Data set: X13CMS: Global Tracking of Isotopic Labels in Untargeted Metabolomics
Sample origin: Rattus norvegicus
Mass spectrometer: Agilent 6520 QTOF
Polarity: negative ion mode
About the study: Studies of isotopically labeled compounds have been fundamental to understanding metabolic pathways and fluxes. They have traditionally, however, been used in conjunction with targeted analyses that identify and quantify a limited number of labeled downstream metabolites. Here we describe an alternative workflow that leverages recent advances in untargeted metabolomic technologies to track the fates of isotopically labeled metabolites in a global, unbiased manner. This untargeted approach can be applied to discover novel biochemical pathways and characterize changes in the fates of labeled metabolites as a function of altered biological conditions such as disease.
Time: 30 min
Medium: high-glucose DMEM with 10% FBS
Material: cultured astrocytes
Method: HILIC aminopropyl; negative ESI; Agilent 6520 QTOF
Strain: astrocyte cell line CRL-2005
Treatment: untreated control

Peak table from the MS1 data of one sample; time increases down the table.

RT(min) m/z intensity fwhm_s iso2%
18.28 1265.929 2.3e3 9 -
18.28 915.458 2.2e3 16 -
18.28 1067.437 2.2e3 8 -
18.28 900.924 2.1e3 13 -
18.29 1136.906 3.5e3 26 -
18.29 789.951 3.2e3 50 -
18.29 971.927 3.2e3 52 -
18.29 962.957 3.1e3 23 -
18.29 778.940 2.8e3 21 -
18.29 861.942 2.8e3 22 -
18.29 1253.931 2.6e3 6 -
18.29 974.917 2.4e3 16 -
18.29 1324.901 2.4e3 9 -
18.29 954.456 2.1e3 8 -
18.31 832.947 9.5e3 73 -
18.31 857.982 2.9e3 8 -
18.31 791.937 2.7e3 45 -
18.31 1240.923 2.7e3 14 -
18.31 1044.947 2.5e3 17 -
18.31 1013.916 2.5e3 10 -
18.31 743.977 2.5e3 5 -
18.31 849.915 2.5e3 12 -
18.31 1019.461 2.3e3 6 -
18.31 755.972 2.2e3 7 -
18.31 1279.937 2.1e3 8 -
18.33 283.054 3.8e3 21 -
18.33 1007.952 3.4e3 8 -
18.33 1299.894 2.4e3 12 -
18.33 1260.898 2.1e3 9 -
18.33 1329.890 2.1e3 7 -
18.34 831.973 6.0e3 34 -
18.34 833.969 3.6e3 49 -
18.34 1206.928 2.6e3 10 -
18.34 1301.898 2.4e3 9 -
18.34 1289.889 2.3e3 12 -
18.34 961.440 2.2e3 6 -
18.34 826.969 2.2e3 11 -
18.36 860.932 3.6e3 58 -
18.36 669.985 3.4e3 36 -
18.36 901.925 3.3e3 47 -
18.36 1053.922 3.0e3 41 -
18.36 926.942 2.6e3 11 -
18.36 844.470 2.5e3 7 -
18.36 1382.886 2.4e3 10 -
18.36 1079.936 2.3e3 10 -
18.36 938.457 2.2e3 6 -
18.37 972.907 4.6e3 52 -
18.37 737.917 2.7e3 16 -
18.37 939.956 2.4e3 11 -
18.37 1037.929 2.3e3 11 -
18.37 1219.905 2.2e3 10 -
18.37 1095.912 2.2e3 28 -
18.39 970.906 3.8e3 66 -
18.39 600.019 3.6e3 18 -
18.39 843.948 3.6e3 9 -
18.39 798.993 3.6e3 12 -
18.39 889.933 3.5e3 62 -
18.39 764.004 3.5e3 21 -
18.39 775.984 3.1e3 12 -
18.39 760.948 3.0e3 7 -
18.39 809.950 2.9e3 28 -
18.39 861.924 2.9e3 24 -
18.39 708.939 2.7e3 37 -
18.39 1009.950 2.7e3 11 -
18.39 1270.898 2.5e3 5 -
18.39 931.904 2.4e3 9 -
18.39 818.920 2.3e3 16 -
18.39 907.959 2.2e3 6 -
18.40 611.987 4.0e3 38 -
18.40 649.032 3.1e3 21 -
18.40 1112.873 2.6e3 9 -
18.40 848.911 2.5e3 35 -
18.42 402.978 3.9e3 7 -
18.42 518.021 3.8e3 22 -
18.42 506.004 3.2e3 27 -
18.42 894.021 3.1e3 12 -
18.42 930.906 2.7e3 31 -
18.42 1067.943 2.4e3 11 -
18.42 1013.905 2.1e3 13 -
18.43 670.949 3.4e3 26 -
18.43 567.020 3.0e3 14 -
18.43 575.982 2.6e3 46 -
18.43 916.937 2.5e3 68 -
18.43 777.924 2.3e3 12 -
18.43 612.060 2.2e3 9 -
18.43 873.440 2.2e3 6 -
18.45 365.980 3.9e3 84 -
18.45 447.982 3.8e3 84 -
18.45 983.908 2.3e3 11 -
18.45 732.954 2.2e3 9 -
18.47 808.905 7.2e3 59 -
18.47 763.986 3.5e3 11 -
18.47 903.961 3.3e3 8 -
18.47 1184.918 2.2e3 7 -
18.47 1033.959 2.2e3 7 -
18.48 667.999 6.8e3 27 -
18.48 890.903 5.9e3 47 -
18.48 845.974 3.8e3 22 -
18.48 869.983 3.7e3 31 -
18.48 927.960 3.3e3 22 -
18.48 894.004 2.9e3 18 -
18.48 731.028 2.9e3 20 -
18.48 814.958 2.9e3 8 -
18.48 1160.918 2.3e3 6 -
18.48 767.910 2.2e3 7 -
18.48 1276.864 2.2e3 14 -
18.48 809.429 2.1e3 9 -
18.50 821.954 3.6e3 10 -
18.50 807.933 3.5e3 31 -
18.50 889.926 3.4e3 13 -
18.50 484.996 3.4e3 22 -
18.50 588.945 3.3e3 35 -
18.50 925.938 2.7e3 5 -
18.50 761.936 2.5e3 8 -
18.50 1102.924 2.4e3 10 -
18.50 779.926 2.4e3 14 -
18.50 1028.868 2.2e3 34 -
18.50 1007.917 2.2e3 4 -
18.50 955.438 2.2e3 7 -
18.51 730.040 8.9e3 52 -
18.51 751.977 3.5e3 61 -
18.51 984.968 3.1e3 7 -
18.51 1030.868 2.7e3 33 -
18.53 879.996 4.6e3 8 -
18.53 892.912 3.0e3 57 -
18.53 403.030 2.9e3 40 -
18.53 961.967 2.8e3 8 -
18.53 683.951 2.8e3 10 -
18.53 199.979 2.2e3 28 -
18.53 797.409 2.2e3 9 -
18.55 888.905 5.2e3 60 -
18.55 951.967 2.6e3 17 -
18.55 843.926 2.5e3 9 -
18.55 857.953 2.5e3 10 -
18.55 645.958 2.5e3 22 -
18.55 885.935 2.2e3 7 -
18.56 724.902 7.4e3 57 -
18.56 586.012 7.0e3 66 -
18.56 749.984 6.2e3 37 -
18.56 812.030 4.6e3 44 -
18.56 518.012 4.6e3 8 -
18.56 739.958 3.7e3 13 -
18.56 707.978 3.1e3 37 -
18.56 765.952 3.0e3 15 -
18.56 949.920 2.5e3 8 -
18.56 321.032 2.5e3 8 -
18.56 929.931 2.3e3 25 -
18.56 1009.932 2.3e3 16 -
18.56 703.921 2.2e3 8 -
18.58 623.996 7.6e3 57 -
18.58 787.991 4.7e3 36 -
18.58 518.021 4.4e3 10 -
18.58 402.972 3.8e3 38 -
18.58 342.931 3.5e3 50 -
18.58 506.939 2.8e3 27 -
18.58 1112.860 2.6e3 15 -
18.58 731.961 2.5e3 8 -
18.58 985.936 2.5e3 12 -
18.58 753.981 2.2e3 7 -
18.58 1160.902 2.2e3 4 -
18.58 856.404 2.1e3 8 -
18.59 806.904 7.1e3 58 -
18.59 845.962 4.1e3 5 -
18.59 763.974 3.8e3 18 -
18.59 600.020 3.7e3 9 -
18.59 725.941 3.3e3 24 -
18.59 424.934 3.1e3 30 -
18.59 785.929 2.8e3 14 -
18.59 868.889 2.6e3 21 -
18.59 1020.944 2.6e3 8 -
18.59 946.871 2.4e3 24 -
18.59 737.905 2.3e3 13 -
18.59 973.923 2.3e3 12 -
18.59 950.885 2.3e3 16 -
18.61 642.899 8.2e3 58 -
18.61 866.865 3.7e3 48 -
18.61 905.915 2.4e3 18 -
18.61 411.979 2.3e3 24 -
18.61 720.950 2.2e3 8 -
18.61 954.913 2.1e3 9 -
18.62 726.904 8.5e3 61 -
18.62 668.008 6.9e3 33 -
18.62 705.994 6.6e3 52 -
18.62 766.903 2.5e3 33 -
18.62 1136.886 2.3e3 8 -
18.62 997.932 2.2e3 8 -
18.62 943.912 2.1e3 9 -
18.64 320.971 4.5e3 60 -
18.64 809.940 3.1e3 6 -
18.64 517.952 2.8e3 10 -
18.64 765.937 2.7e3 39 -
18.64 974.904 2.5e3 17 -
18.64 932.902 2.1e3 4 -
18.65 763.966 3.9e3 8 -
18.65 821.934 3.6e3 9 -
18.65 810.913 3.1e3 42 -
18.65 292.843 2.3e3 8 -
18.65 799.900 2.1e3 13 -
18.67 543.993 3.0e3 54 -
18.67 601.951 2.9e3 13 -
